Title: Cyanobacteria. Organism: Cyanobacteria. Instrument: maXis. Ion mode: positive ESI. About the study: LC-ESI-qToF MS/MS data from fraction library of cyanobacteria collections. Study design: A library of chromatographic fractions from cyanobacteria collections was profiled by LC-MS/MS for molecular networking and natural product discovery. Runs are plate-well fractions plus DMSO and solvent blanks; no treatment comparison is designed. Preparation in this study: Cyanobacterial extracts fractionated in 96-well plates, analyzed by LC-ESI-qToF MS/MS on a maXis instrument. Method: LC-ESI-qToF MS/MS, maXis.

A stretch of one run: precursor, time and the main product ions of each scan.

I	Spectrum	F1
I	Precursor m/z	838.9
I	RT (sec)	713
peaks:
771.5, 9
770.9, 9
702.9, 32
634.9, 21
567.9, 9
566.9, 28
537.4, 7
431.9, 8
430.9, 15
362.9, 14
355.2, 8
351.4, 7
227.0, 100
159.0, 26

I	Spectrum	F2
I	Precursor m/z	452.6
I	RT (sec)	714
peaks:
452.5, 100
450.4, 8
449.3, 7
413.3, 13
389.2, 8
374.3, 7
355.1, 7
295.7, 7
259.0, 9
254.3, 7
253.2, 7
214.3, 8
198.0, 7
159.0, 9

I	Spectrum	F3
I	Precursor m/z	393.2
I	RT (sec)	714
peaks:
393.2, 100
393.1, 7
392.9, 6
391.2, 7
391.1, 6
390.4, 6
390.2, 6
306.9, 5
227.0, 21
189.0, 9
159.0, 8
121.0, 9

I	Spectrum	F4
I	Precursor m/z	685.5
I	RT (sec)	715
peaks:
685.5, 2
685.4, 100
683.6, 2
683.4, 11
683.0, 2
566.0, 2
481.3, 2
408.4, 2
341.0, 2
326.9, 2
243.1, 2
227.9, 2
227.0, 6
159.0, 2

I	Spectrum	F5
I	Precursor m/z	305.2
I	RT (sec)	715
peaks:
305.2, 100
303.2, 10
303.1, 6
247.1, 6
209.6, 6
203.6, 7
177.1, 7
96.6, 6

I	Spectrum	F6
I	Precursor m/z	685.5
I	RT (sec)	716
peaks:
685.6, 1
685.4, 100
683.4, 3
227.0, 1

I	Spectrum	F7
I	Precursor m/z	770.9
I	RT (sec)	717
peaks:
770.9, 16
770.7, 9
703.5, 12
702.9, 12
634.9, 10
634.9, 34
566.9, 19
498.9, 19
441.3, 23
430.9, 28
362.9, 26
340.2, 10
227.0, 100
108.1, 30

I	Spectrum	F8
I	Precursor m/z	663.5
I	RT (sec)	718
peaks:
663.5, 100
608.4, 24
607.4, 24
552.3, 19
551.3, 32
496.3, 29
495.3, 97
440.2, 22
439.2, 80
430.9, 16
383.1, 29
362.9, 28
227.0, 30
159.0, 21

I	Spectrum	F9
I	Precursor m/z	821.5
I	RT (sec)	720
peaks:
821.6, 8
818.5, 11
687.4, 23
686.4, 55
685.4, 100
567.9, 8
550.3, 8
430.9, 14
266.0, 8
227.0, 14
164.1, 10
161.1, 15
147.1, 9
72.3, 8

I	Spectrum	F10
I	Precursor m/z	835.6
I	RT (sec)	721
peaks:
771.5, 8
770.9, 13
702.9, 23
685.4, 12
634.9, 8
566.9, 22
498.9, 17
430.9, 29
362.9, 14
242.9, 8
227.0, 89
174.1, 26
173.1, 100
159.0, 13

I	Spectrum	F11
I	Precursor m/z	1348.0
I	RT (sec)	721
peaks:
1347.9, 21
1320.4, 8
1055.4, 8
864.8, 8
838.8, 11
777.8, 9
686.4, 58
685.4, 100
684.5, 9
664.5, 9
541.1, 10
469.0, 11
430.9, 11
294.9, 10

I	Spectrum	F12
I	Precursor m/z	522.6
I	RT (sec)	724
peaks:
522.8, 1
522.7, 1
522.6, 100
480.5, 2
388.8, 2
321.9, 1
320.9, 2
308.0, 1
271.3, 2
270.3, 2
256.3, 1
227.0, 1
184.9, 2
164.0, 1

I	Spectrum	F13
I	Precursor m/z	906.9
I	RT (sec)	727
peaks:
904.6, 15
903.6, 12
838.8, 11
770.8, 16
702.9, 21
685.3, 8
634.9, 22
566.9, 15
430.9, 26
362.9, 24
294.9, 10
266.0, 12
227.0, 100
159.0, 17

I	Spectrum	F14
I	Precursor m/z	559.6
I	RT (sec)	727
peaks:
559.5, 100
557.4, 9
557.4, 10
556.3, 9
516.5, 15
469.4, 9
454.4, 8
339.1, 8
285.6, 11
284.9, 11
220.2, 11
219.2, 9
216.9, 8
114.6, 8

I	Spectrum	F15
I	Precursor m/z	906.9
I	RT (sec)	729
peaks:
770.8, 20
702.9, 18
634.9, 23
566.9, 12
498.9, 29
441.3, 10
430.9, 32
362.9, 35
294.9, 15
228.0, 16
227.0, 100
189.1, 10
175.0, 10
159.0, 23

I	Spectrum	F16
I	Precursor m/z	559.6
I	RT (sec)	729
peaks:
559.7, 8
559.5, 100
559.4, 10
559.4, 17
559.3, 9
557.4, 9
556.9, 8
472.3, 8
441.9, 8
286.1, 8
271.9, 10
244.0, 9
226.9, 14
147.1, 8

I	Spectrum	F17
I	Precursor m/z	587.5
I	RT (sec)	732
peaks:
587.8, 1
587.5, 100
587.3, 1
587.3, 1
585.4, 1
584.4, 1
572.4, 3
571.4, 8
495.7, 1
352.9, 1
335.2, 1
227.0, 1
155.1, 1
108.1, 1

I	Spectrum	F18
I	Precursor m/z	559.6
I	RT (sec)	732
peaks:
559.5, 100
559.4, 23
559.2, 8
557.5, 10
557.4, 14
557.1, 9
517.5, 13
516.5, 15
474.3, 8
362.9, 7
227.0, 12
159.0, 8
104.5, 9
62.0, 8

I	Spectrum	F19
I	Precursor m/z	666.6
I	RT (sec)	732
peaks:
666.5, 46
664.4, 21
601.4, 22
498.9, 28
430.9, 16
396.2, 58
369.3, 41
368.3, 100
362.9, 31
312.3, 18
294.9, 24
283.3, 14
226.9, 57
159.0, 39

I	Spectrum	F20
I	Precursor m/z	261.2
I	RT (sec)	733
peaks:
261.1, 100
261.1, 4
259.2, 4
259.1, 4
259.0, 4
255.5, 6
146.5, 4
139.1, 6
135.0, 4
87.3, 6

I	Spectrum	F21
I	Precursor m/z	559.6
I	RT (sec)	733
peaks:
559.5, 100
559.4, 19
559.3, 9
557.5, 7
557.3, 8
521.3, 10
517.5, 12
516.5, 11
347.0, 8
326.9, 7
263.1, 8
253.2, 11
216.9, 7
203.0, 8

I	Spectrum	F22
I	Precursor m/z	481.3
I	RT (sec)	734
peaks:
481.5, 17
481.5, 11
481.3, 100
479.5, 9
441.3, 11
413.3, 10
345.0, 8
302.4, 9
287.2, 8
256.3, 9
243.9, 8
228.0, 10
227.0, 13
149.0, 9

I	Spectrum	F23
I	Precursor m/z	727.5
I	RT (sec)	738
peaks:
727.5, 61
724.7, 6
694.4, 7
687.4, 12
686.4, 57
685.4, 100
661.4, 6
526.8, 8
483.3, 7
320.9, 7
260.2, 7
252.9, 6
226.9, 13
159.0, 8

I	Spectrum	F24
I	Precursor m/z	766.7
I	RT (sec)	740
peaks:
766.6, 35
702.9, 9
634.9, 16
566.9, 22
528.4, 8
498.9, 14
462.8, 8
430.9, 33
362.9, 26
227.0, 100
172.1, 9
162.9, 8
159.0, 21
149.0, 9

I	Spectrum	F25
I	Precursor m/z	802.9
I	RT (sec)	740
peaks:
799.5, 18
702.9, 11
669.2, 10
569.4, 10
566.9, 21
498.9, 24
466.8, 9
430.9, 45
385.2, 12
362.9, 22
311.9, 10
227.0, 100
159.0, 36
108.0, 12

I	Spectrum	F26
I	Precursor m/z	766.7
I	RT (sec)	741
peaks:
766.7, 35
766.5, 12
744.2, 8
702.9, 13
634.9, 28
566.9, 17
498.9, 27
474.4, 17
430.9, 35
402.0, 9
362.9, 28
329.2, 12
226.9, 100
159.0, 16

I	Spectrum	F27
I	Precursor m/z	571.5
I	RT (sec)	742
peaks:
571.4, 100
569.3, 18
568.8, 2
516.4, 3
515.4, 4
502.5, 3
499.3, 3
439.1, 2
430.9, 2
386.9, 2
266.0, 3
228.0, 2
226.9, 4
159.0, 4

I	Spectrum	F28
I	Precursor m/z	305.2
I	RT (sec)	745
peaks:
305.6, 5
305.3, 4
305.2, 4
305.2, 100
303.2, 6
303.1, 12
259.1, 5
209.1, 5
136.5, 5
48.3, 5

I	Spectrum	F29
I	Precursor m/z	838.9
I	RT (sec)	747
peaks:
703.9, 9
703.1, 7
702.9, 26
634.9, 18
566.9, 30
522.6, 5
499.9, 6
498.9, 10
430.9, 16
362.9, 14
350.3, 6
294.9, 11
227.0, 100
159.0, 6

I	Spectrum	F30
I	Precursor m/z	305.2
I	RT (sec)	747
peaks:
305.2, 100
303.2, 6
303.1, 11
265.2, 7
231.1, 6
203.6, 5
174.3, 5
116.2, 6

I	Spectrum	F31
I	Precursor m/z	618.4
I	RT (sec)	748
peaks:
580.3, 17
579.3, 50
578.3, 22
577.3, 85
523.2, 24
522.2, 30
521.2, 76
336.1, 15
333.1, 78
317.1, 48
316.1, 17
315.1, 100
287.1, 29
227.0, 22

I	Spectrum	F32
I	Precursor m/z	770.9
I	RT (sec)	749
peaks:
768.7, 13
767.7, 13
766.6, 9
702.9, 9
634.9, 20
566.9, 35
499.9, 10
498.9, 52
430.9, 53
362.9, 48
294.9, 11
227.0, 100
216.9, 11
159.0, 34

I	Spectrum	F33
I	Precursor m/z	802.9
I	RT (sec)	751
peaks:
773.3, 12
773.0, 11
770.9, 13
628.8, 12
498.9, 28
495.6, 14
469.9, 11
431.9, 15
430.9, 42
362.9, 40
271.9, 12
227.0, 100
159.0, 27
146.1, 11

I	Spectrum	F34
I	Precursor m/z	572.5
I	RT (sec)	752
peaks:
572.6, 32
572.5, 100
570.4, 39
569.5, 50
569.4, 44
487.4, 30
486.4, 30
433.2, 27
426.0, 25
371.2, 34
363.0, 25
333.2, 25
213.2, 23
175.1, 26
